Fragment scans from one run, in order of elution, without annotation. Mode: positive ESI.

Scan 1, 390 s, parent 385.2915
**large (25-100%)** 385.2870	285.1669	136.9945	336.3695	125.0946	160.0983	216.0177	166.9395	242.0914	145.0419	174.9017	313.1840	270.1932	324.3160	328.0979	307.1504	309.2028	383.3374

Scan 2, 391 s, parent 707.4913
**medium (5-25%)** 369.9874	123.1166	343.2192	371.1599	436.9442	483.0337	545.7344	228.8311	369.3483	524.8058	640.3020
**large (25-100%)** 707.4976	657.4693	223.1134	310.9642	481.3597	421.1586	487.7610

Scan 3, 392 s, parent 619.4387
**small (0-5%)** 519.5430	608.6597	376.3156	349.2296	365.3234	180.1175	191.1096	309.2744	559.8477	444.0622	301.1205	156.8807	407.7503	422.7487	200.1062	422.8633	437.2934
**large (25-100%)** 619.4353

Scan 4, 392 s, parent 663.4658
**small (0-5%)** 314.1767	376.2230	537.5764	638.2380	223.0627	498.7987	338.1966	345.1020
**medium (5-25%)** 377.1743	442.2437	184.8875	316.2263	248.9491	618.2184	298.9210	402.9176	425.2528
**large (25-100%)** 663.4603

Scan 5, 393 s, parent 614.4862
**large (25-100%)** 203.0990	133.0837	351.7859	250.1659	389.4559	543.1749	95.0831	173.0139	337.0299	123.1143	277.2130	310.3022	302.1472	503.3343	92.0527	247.1622	103.0859	177.1142

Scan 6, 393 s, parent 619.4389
**small (0-5%)** 437.2333	213.0992	492.7498	512.4857	242.1470	552.2215	284.9719	311.8248	161.1299	253.1880	308.9213	438.2497	306.9696	352.1299	219.1002	579.8221	117.0664
**large (25-100%)** 619.4377

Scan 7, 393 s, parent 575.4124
**small (0-5%)** 393.2091	366.8280	301.0034	529.1008	482.4959	563.6648	546.1437	527.1568	469.3696	354.9892	378.8494	389.1893	535.3871	540.8076	394.2093	175.8241	358.9680
**large (25-100%)** 575.4097

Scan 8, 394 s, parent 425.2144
**large (25-100%)** 365.1854	281.1313	268.1194	204.1103	309.1240	127.0769	102.0921	141.0071	227.0972	283.1436	423.1830	388.8399	220.0617	287.2680	375.0584	391.2338	406.3332	331.1947

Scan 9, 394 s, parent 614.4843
**large (25-100%)** 232.9352	527.3396	133.0845	286.0245	483.2963	307.1921	273.0140	369.3445	445.2463	416.2672	591.2899	133.1315	134.0886	63.9933	301.1382	551.5061	415.2526	550.3008

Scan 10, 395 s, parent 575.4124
**small (0-5%)** 393.2135	473.1725	538.6395	315.2402	556.9704	352.1788	288.7208	503.9250	177.8385	184.8825	238.7338	259.1166	571.9416	399.2710	215.0536	231.7492	500.4281
**large (25-100%)** 575.4124

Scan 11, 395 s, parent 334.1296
**large (25-100%)** 238.0965	281.1522	266.1254	267.1234	225.1251	184.0769	196.0170	273.0735	102.0882	227.0974	251.1559	277.2170	186.0915	204.1646	107.0502	121.1108	199.0915	285.8431

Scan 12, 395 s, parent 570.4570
**large (25-100%)** 368.3511	309.2036	328.3180	149.1262	568.4592	133.0849	216.1495	312.2963	145.0659	471.9783	234.1248	102.0923	210.1605	240.9193	123.1164	166.1638	334.8928	475.1055

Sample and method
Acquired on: maXis
Study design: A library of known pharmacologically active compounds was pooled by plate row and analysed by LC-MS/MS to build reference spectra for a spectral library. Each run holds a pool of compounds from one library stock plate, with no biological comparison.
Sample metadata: extract: methanol; run type: standard; dose: 10 µM
Study: NIH Pharmacologically Active Library
MassIVE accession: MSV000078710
